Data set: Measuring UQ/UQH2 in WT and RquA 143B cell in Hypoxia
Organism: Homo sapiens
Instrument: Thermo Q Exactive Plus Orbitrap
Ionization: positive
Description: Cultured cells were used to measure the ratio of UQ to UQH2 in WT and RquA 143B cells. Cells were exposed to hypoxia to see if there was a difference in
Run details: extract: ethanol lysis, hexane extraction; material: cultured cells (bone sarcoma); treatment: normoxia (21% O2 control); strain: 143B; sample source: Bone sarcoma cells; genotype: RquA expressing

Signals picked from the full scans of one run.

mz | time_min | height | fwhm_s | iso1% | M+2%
888.553 | 2.00 | 3.4e4 | 4 | - | -
858.609 | 2.01 | 4.1e4 | 10 | - | -
674.532 | 2.02 | 5.4e4 | 12 | 29 | -
765.574 | 2.02 | 4.6e4 | 3 | - | -
731.562 | 2.02 | 8.9e4 | 2 | - | -
852.678 | 2.03 | 3.2e4 | 2 | - | -
791.627 | 2.03 | 7.1e4 | 3 | - | -
673.528 | 2.04 | 1.1e5 | 13 | - | -
830.568 | 2.04 | 4.6e4 | 14 | - | -
857.583 | 2.04 | 3.8e4 | 29 | - | -
829.723 | 2.04 | 3.0e4 | 1 | - | -
765.561 | 2.05 | 4.2e4 | 1 | - | -
631.622 | 2.05 | 4.0e4 | 3 | - | -
852.677 | 2.05 | 3.9e4 | 1 | - | -
889.562 | 2.06 | 4.5e4 | 10 | - | -
861.636 | 2.06 | 5.5e4 | 8 | - | -
846.653 | 2.06 | 3.2e4 | 1 | - | -
844.643 | 2.07 | 4.1e4 | 4 | - | -
791.637 | 2.07 | 6.7e4 | 3 | - | -
761.475 | 2.07 | 3.5e4 | 10 | - | -
613.623 | 2.07 | 5.5e4 | 2 | - | -
691.543 | 2.08 | 5.9e4 | 10 | - | -
631.636 | 2.08 | 3.8e4 | 2 | - | -
760.469 | 2.08 | 8.5e4 | 18 | - | -
852.669 | 2.08 | 4.3e4 | 3 | - | -
844.628 | 2.08 | 4.2e4 | 1 | - | -
660.622 | 2.09 | 3.7e4 | 3 | - | -
888.636 | 2.09 | 3.5e4 | 1 | - | -
681.581 | 2.09 | 1.5e5 | 2 | 48 | 13
746.715 | 2.09 | 4.1e4 | 1 | - | -
680.586 | 2.09 | 4.1e4 | 2 | - | -
888.558 | 2.09 | 3.0e4 | 2 | - | -
676.626 | 2.09 | 8.7e4 | 3 | - | -
750.523 | 2.09 | 3.8e4 | 2 | - | -
641.590 | 2.10 | 9.2e4 | 3 | 44 | -
760.874 | 2.10 | 4.4e4 | 1 | - | -
802.645 | 2.10 | 1.2e5 | 11 | 41 | -
679.544 | 2.10 | 5.0e4 | 2 | - | -
659.622 | 2.10 | 1.6e5 | 2 | - | -
846.645 | 2.10 | 3.5e4 | 1 | - | -
746.884 | 2.10 | 3.0e4 | 1 | - | -
828.689 | 2.10 | 4.9e4 | 4 | - | -
645.545 | 2.10 | 3.1e4 | 7 | - | -
888.572 | 2.11 | 3.3e4 | 1 | - | -
731.561 | 2.11 | 1.0e5 | 4 | - | -
791.624 | 2.11 | 7.2e4 | 2 | - | -
849.658 | 2.11 | 4.1e4 | 8 | - | -
858.596 | 2.11 | 3.3e4 | 1 | - | -
791.568 | 2.11 | 8.3e4 | 1 | - | -
765.574 | 2.12 | 4.6e4 | 1 | - | -
868.686 | 2.12 | 5.2e4 | 21 | - | -
701.410 | 2.12 | 1.0e5 | 0 | - | -
601.520 | 2.12 | 5.8e4 | 2 | - | -
604.614 | 2.12 | 4.3e4 | 2 | - | -
664.444 | 2.13 | 6.5e4 | 1 | - | -
805.577 | 2.13 | 3.3e4 | 3 | - | -
606.543 | 2.13 | 3.9e4 | 1 | - | -
852.685 | 2.14 | 3.8e4 | 1 | - | -
664.546 | 2.14 | 3.8e4 | 1 | - | -
791.638 | 2.14 | 7.2e4 | 3 | - | -
861.643 | 2.14 | 5.2e4 | 4 | - | -
889.560 | 2.14 | 4.4e4 | 2 | - | -
648.459 | 2.14 | 3.4e4 | 2 | - | -
845.621 | 2.14 | 3.1e4 | 2 | - | -
628.536 | 2.14 | 1.3e5 | 17 | - | -
731.562 | 2.14 | 1.0e5 | 3 | - | -
889.569 | 2.14 | 6.6e4 | 5 | - | -
630.623 | 2.14 | 4.2e4 | 3 | - | -
846.653 | 2.14 | 3.9e4 | 1 | - | -
844.630 | 2.14 | 3.6e4 | 3 | - | -
746.326 | 2.15 | 3.3e4 | 2 | - | -
679.510 | 2.15 | 3.1e4 | 6 | - | -
805.571 | 2.15 | 3.6e4 | 4 | - | -
909.558 | 2.15 | 3.0e4 | 4 | - | -
760.878 | 2.15 | 4.0e4 | 2 | - | -
888.558 | 2.15 | 3.6e4 | 1 | - | -
907.606 | 2.15 | 3.4e4 | 15 | - | -
635.542 | 2.15 | 3.0e4 | 5 | - | -
830.565 | 2.15 | 4.3e4 | 5 | 55 | -
885.552 | 2.15 | 3.2e4 | 4 | - | -
653.551 | 2.16 | 7.9e4 | 34 | - | -
906.601 | 2.16 | 7.0e4 | 34 | - | -
856.583 | 2.16 | 6.2e4 | 5 | - | -
664.530 | 2.16 | 5.4e4 | 7 | - | -
851.680 | 2.16 | 5.0e4 | 7 | - | -
765.573 | 2.17 | 4.8e4 | 2 | - | -
803.643 | 2.17 | 4.6e4 | 2 | - | -
888.567 | 2.17 | 4.6e4 | 3 | - | -
844.646 | 2.17 | 3.3e4 | 1 | - | -
840.657 | 2.18 | 1.4e5 | 8 | - | -
661.528 | 2.18 | 8.2e4 | 12 | 56 | -
804.576 | 2.18 | 5.4e4 | 4 | - | -
684.206 | 2.18 | 4.9e4 | 40 | - | -
860.642 | 2.18 | 8.3e4 | 16 | - | -
804.567 | 2.18 | 4.8e4 | 4 | - | -
731.574 | 2.19 | 1.1e5 | 8 | - | -
791.567 | 2.19 | 1.1e5 | 54 | - | -
758.223 | 2.19 | 3.4e4 | 24 | - | -
685.205 | 2.19 | 3.1e4 | 20 | - | -
723.609 | 2.19 | 6.7e4 | 5 | - | -
